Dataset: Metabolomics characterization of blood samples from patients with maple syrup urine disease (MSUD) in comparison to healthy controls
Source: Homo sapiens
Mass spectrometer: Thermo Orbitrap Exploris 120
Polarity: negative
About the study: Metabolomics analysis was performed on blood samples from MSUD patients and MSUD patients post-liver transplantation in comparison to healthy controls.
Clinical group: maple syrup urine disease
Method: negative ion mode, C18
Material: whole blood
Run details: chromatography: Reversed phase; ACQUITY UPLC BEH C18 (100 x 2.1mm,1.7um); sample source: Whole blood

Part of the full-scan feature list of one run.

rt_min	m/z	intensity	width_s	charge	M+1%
3.66	208.0461	5.6e4	6	-	-
3.66	456.7408	4.9e4	5	-	-
3.66	345.8512	4.8e4	2	-	-
3.67	232.0467	5.6e5	7	-	-
3.67	233.0430	4.6e5	6	-	-
3.67	482.2547	3.4e5	4	2	50
3.67	117.0194	1.6e5	5	-	-
3.67	468.2389	1.3e5	4	1	34
3.67	181.9377	9.2e4	4	-	-
3.67	402.8049	7.2e4	3	-	-
3.67	376.2259	6.5e4	4	-	-
3.67	500.7725	6.2e4	2	-	-
3.67	209.0424	5.9e4	6	-	-
3.67	152.9863	5.7e4	6	-	-
3.67	132.0302	5.0e4	5	-	-
3.67	197.0225	4.9e4	5	-	-
3.67	460.2448	4.7e4	4	-	-
3.67	175.0206	7.7e5	6	-	-
3.67	174.0242	7.4e5	5	-	-
3.67	378.2415	4.9e5	4	1	23
3.67	189.0362	2.9e5	6	-	-
3.67	200.9451	2.2e5	4	-	-
3.67	358.8410	1.5e5	2	-	-
3.67	380.8231	1.3e5	2	-	-
3.67	235.0387	9.1e4	5	-	-
3.67	276.8475	7.8e4	3	-	-
3.67	153.0155	7.0e4	6	-	-
3.67	196.8853	6.5e4	3	-	-
3.67	522.7540	5.4e4	2	-	-
3.67	396.7969	5.1e4	2	-	-
3.67	247.0586	4.9e4	6	-	-
3.68	380.2572	2.0e5	5	1	25
3.68	194.9275	1.4e5	2	-	-
3.68	581.2877	1.0e5	5	2	65
3.68	456.2391	9.9e4	4	1	32
3.68	147.0299	7.6e4	4	-	-
3.68	478.7905	5.9e4	2	-	-
3.68	589.2850	5.6e4	2	2	63
3.68	470.2548	5.6e4	2	2	54
3.68	152.0192	5.1e4	5	-	-
3.68	216.9094	2.8e5	2	-	-
3.68	342.8765	7.4e4	4	-	-
3.68	468.7406	7.2e4	4	-	-
3.68	336.8589	6.9e4	2	-	-
3.68	298.9222	6.5e4	4	-	-
3.68	178.9632	5.2e4	3	-	-
3.68	282.9483	1.4e5	4	-	-
3.68	514.6733	8.9e4	4	1	51
3.68	364.9512	6.9e4	4	-	-
3.68	483.2576	6.7e4	3	-	-
3.68	243.0874	4.6e4	2	-	-
3.69	219.0104	3.7e5	5	-	-
3.69	218.0141	3.5e5	5	-	-
3.69	188.0399	2.7e5	5	1	20
3.69	173.0279	2.5e5	6	1	5
3.69	217.0177	1.4e5	4	-	-
3.69	232.0297	1.2e5	5	-	-
3.69	121.0313	5.7e4	5	-	-
3.70	126.9647	7.7e5	33	-	-
3.70	522.2379	1.0e5	4	2	41
3.70	262.0210	9.8e4	5	-	-
3.70	103.0037	9.7e4	6	-	-
3.70	187.0436	9.6e4	5	-	-
3.70	233.0261	8.8e4	6	-	-
3.70	206.0504	7.6e4	6	-	-
3.70	261.0248	5.2e4	4	-	-
3.70	158.9254	5.1e4	3	-	-
3.70	207.0468	9.0e4	6	-	-
3.70	318.8582	8.6e4	3	-	-
3.70	133.0143	5.6e4	6	-	-
3.71	263.0174	9.2e4	5	-	-
3.71	177.0020	8.6e4	4	-	-
3.71	245.0126	5.9e4	5	-	-
3.71	114.9844	4.6e4	5	-	-
3.72	202.9984	7.3e5	5	1	2
3.72	80.9168	6.7e5	4	-	-
3.72	246.0090	1.7e5	4	-	-
3.72	247.0053	1.6e5	4	-	-
3.72	217.0140	1.5e5	5	-	-
3.72	201.0056	1.2e5	5	-	-
3.72	114.9363	7.8e4	4	-	-
3.72	290.0161	4.7e4	4	-	-
3.72	216.0177	1.1e5	5	-	-
3.72	203.9976	8.4e4	5	1	21
3.72	202.0020	5.3e5	5	-	-
3.72	88.9880	4.2e5	6	-	-
3.72	263.0126	6.6e4	11	-	-
3.73	130.0172	1.8e5	11	-	-
3.73	113.0220	5.8e4	11	-	-
3.75	144.0330	6.8e4	8	-	-
3.75	217.0005	6.4e4	8	-	-
3.75	218.9933	3.9e5	8	-	-
3.75	217.9969	2.9e5	8	-	-
3.75	99.0064	7.4e4	24	-	-
3.76	200.8589	2.4e5	25	-	-
3.76	131.0136	2.2e5	12	-	-
3.76	163.0398	2.2e5	7	-	-
3.76	162.0435	1.5e5	7	-	-
3.76	233.0089	1.2e5	6	-	-
3.76	305.0232	1.1e5	13	-	-
